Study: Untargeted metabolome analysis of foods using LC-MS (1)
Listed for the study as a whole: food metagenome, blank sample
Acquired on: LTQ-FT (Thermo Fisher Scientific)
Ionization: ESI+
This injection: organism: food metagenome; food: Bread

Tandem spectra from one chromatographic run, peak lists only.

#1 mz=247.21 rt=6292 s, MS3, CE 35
TALL (> 33 %) at m/z 135.082,148.966,163.120,177.154,191.125.
MEDIUM (8–33 %) at m/z 94.925,108.807,121.035,122.927,151.026,165.009,205.327.
SHORT (≤ 8 %) at m/z 106.742,219.162.

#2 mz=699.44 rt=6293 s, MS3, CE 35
TALL (> 33 %) at m/z 537.361.
MEDIUM (8–33 %) at m/z 681.501.
SHORT (≤ 8 %) at m/z 347.147,405.353,538.373,575.359,599.107.

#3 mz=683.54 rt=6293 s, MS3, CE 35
TALL (> 33 %) at m/z 521.393.
MEDIUM (8–33 %) at m/z 405.211.
SHORT (≤ 8 %) at m/z 347.226,522.653.

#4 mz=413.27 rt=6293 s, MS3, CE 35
TALL (> 33 %) at m/z 313.399.
MEDIUM (8–33 %) at m/z 235.895,295.229,312.781,331.121.
SHORT (≤ 8 %) at m/z 161.026,294.545,395.638.

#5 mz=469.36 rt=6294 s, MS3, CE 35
TALL (> 33 %) at m/z 413.426,431.042.
MEDIUM (8–33 %) at m/z 313.172,369.227.
SHORT (≤ 8 %) at m/z 294.993.

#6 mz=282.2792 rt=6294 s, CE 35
TALL (> 33 %) at m/z 247.171,265.189.
SHORT (≤ 8 %) at m/z 125.033,135.068,149.065,151.076,156.139,163.089,177.205,184.176,191.160,198.213,212.128,226.164.

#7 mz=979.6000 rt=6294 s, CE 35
TALL (> 33 %) at m/z 683.512,699.435.
MEDIUM (8–33 %) at m/z 537.458,817.660.
SHORT (≤ 8 %) at m/z 521.397,681.412,682.576,684.616,700.487.

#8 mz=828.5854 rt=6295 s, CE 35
TALL (> 33 %) at m/z 441.346,496.497,521.765,523.441,524.559,549.482,550.577,571.572,633.420,642.740,710.746,778.412.
MEDIUM (8–33 %) at m/z 551.393,596.813.

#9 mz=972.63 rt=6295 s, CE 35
TALL (> 33 %) at m/z 659.522,716.478,717.501,810.474.
MEDIUM (8–33 %) at m/z 512.781,553.536,648.451,694.563,715.343,808.761,809.455,912.584,954.125,954.814.

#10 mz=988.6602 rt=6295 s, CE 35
TALL (> 33 %) at m/z 615.398,616.540.
MEDIUM (8–33 %) at m/z 597.709,723.452,741.698,759.676,760.779,778.448,957.893,971.722.
SHORT (≤ 8 %) at m/z 522.521,613.756,852.819,940.205.

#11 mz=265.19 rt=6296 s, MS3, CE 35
TALL (> 33 %) at m/z 247.214.
MEDIUM (8–33 %) at m/z 135.116,151.133,163.049.
SHORT (≤ 8 %) at m/z 96.868,109.016,111.057,123.082,137.026,149.095,155.062,167.061,177.111,191.084.

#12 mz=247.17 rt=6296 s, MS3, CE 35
TALL (> 33 %) at m/z 135.059,149.077,163.104,177.052,191.180.
MEDIUM (8–33 %) at m/z 95.070,106.973,120.944,123.080,137.023,151.085,164.936,179.003,205.223.

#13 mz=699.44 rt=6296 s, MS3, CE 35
TALL (> 33 %) at m/z 537.402.
MEDIUM (8–33 %) at m/z 405.220,681.516.
SHORT (≤ 8 %) at m/z 519.335,538.554,575.380,587.171.

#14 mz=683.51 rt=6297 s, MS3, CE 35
TALL (> 33 %) at m/z 521.401.
MEDIUM (8–33 %) at m/z 405.265.
SHORT (≤ 8 %) at m/z 347.089,522.422,627.440.

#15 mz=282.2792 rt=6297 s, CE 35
TALL (> 33 %) at m/z 247.271,265.242.
SHORT (≤ 8 %) at m/z 128.049,137.069,149.007,151.119,163.121,167.034,170.113,177.091,184.149,191.125,198.250,226.277.

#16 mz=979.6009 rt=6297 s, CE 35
TALL (> 33 %) at m/z 683.507,699.485.
MEDIUM (8–33 %) at m/z 537.407,682.607,700.560,817.618.
SHORT (≤ 8 %) at m/z 521.447,684.523,961.810.

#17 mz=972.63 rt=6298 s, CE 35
TALL (> 33 %) at m/z 659.511,715.579,716.638,717.548.
MEDIUM (8–33 %) at m/z 616.825,640.325,714.598,756.063,807.726,809.681,810.507,811.553,854.413,872.132.

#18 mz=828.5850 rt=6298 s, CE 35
TALL (> 33 %) at m/z 374.298,493.559,495.725,496.586,530.479,551.620,599.641,684.151,778.739,779.598,810.733.
MEDIUM (8–33 %) at m/z 535.556,549.567,811.794.

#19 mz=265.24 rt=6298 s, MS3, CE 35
TALL (> 33 %) at m/z 247.197.
MEDIUM (8–33 %) at m/z 135.102.
SHORT (≤ 8 %) at m/z 94.944,96.907,110.947,121.011,123.046,149.123,150.930,152.929,163.065,165.095,177.096,191.135.

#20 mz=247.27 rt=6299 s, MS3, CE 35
TALL (> 33 %) at m/z 120.949,135.134,149.067,163.144,177.136,191.123,205.173.
MEDIUM (8–33 %) at m/z 80.914,94.974,108.985,123.033,137.027,151.032,164.980.

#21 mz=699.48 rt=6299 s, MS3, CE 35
TALL (> 33 %) at m/z 537.375.
MEDIUM (8–33 %) at m/z 538.457,681.401.
SHORT (≤ 8 %) at m/z 347.153,405.258,575.352.

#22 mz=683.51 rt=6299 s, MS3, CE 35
TALL (> 33 %) at m/z 521.331.
MEDIUM (8–33 %) at m/z 405.291,522.394.
SHORT (≤ 8 %) at m/z 347.252,623.575.

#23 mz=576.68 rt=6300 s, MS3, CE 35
TALL (> 33 %) at m/z 324.250,560.610.
MEDIUM (8–33 %) at m/z 295.300,306.416,312.472,322.381,516.270,561.625.
SHORT (≤ 8 %) at m/z 197.066,225.267,325.326,378.536,379.575,547.658.

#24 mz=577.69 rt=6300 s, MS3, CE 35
TALL (> 33 %) at m/z 560.456,561.654.
MEDIUM (8–33 %) at m/z 264.452,267.269,294.332,324.182,325.324.
SHORT (≤ 8 %) at m/z 364.406,517.418.

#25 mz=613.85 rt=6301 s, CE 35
TALL (> 33 %) at m/z 351.331,483.719,521.445,543.580,557.592,560.924,577.646,595.414,596.714.
MEDIUM (8–33 %) at m/z 243.250,395.298,423.335,453.739,522.079.

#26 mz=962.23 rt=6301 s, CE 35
TALL (> 33 %) at m/z 912.365.
MEDIUM (8–33 %) at m/z 352.303,418.956,421.006,545.951,923.134.

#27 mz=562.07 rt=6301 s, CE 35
TALL (> 33 %) at m/z 224.953,285.322,461.030,513.699,527.316.
MEDIUM (8–33 %) at m/z 534.318.

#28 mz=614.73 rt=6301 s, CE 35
TALL (> 33 %) at m/z 522.491,540.714,596.546,597.420.
MEDIUM (8–33 %) at m/z 325.260,328.282,333.357,351.289,429.112,473.454,485.125,488.564,491.931,523.865.

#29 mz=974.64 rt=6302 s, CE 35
TALL (> 33 %) at m/z 516.300,874.980.
MEDIUM (8–33 %) at m/z 612.078,774.740,873.080.

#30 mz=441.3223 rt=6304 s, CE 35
TALL (> 33 %) at m/z 341.404.
SHORT (≤ 8 %) at m/z 174.989,267.249,285.328,395.156.
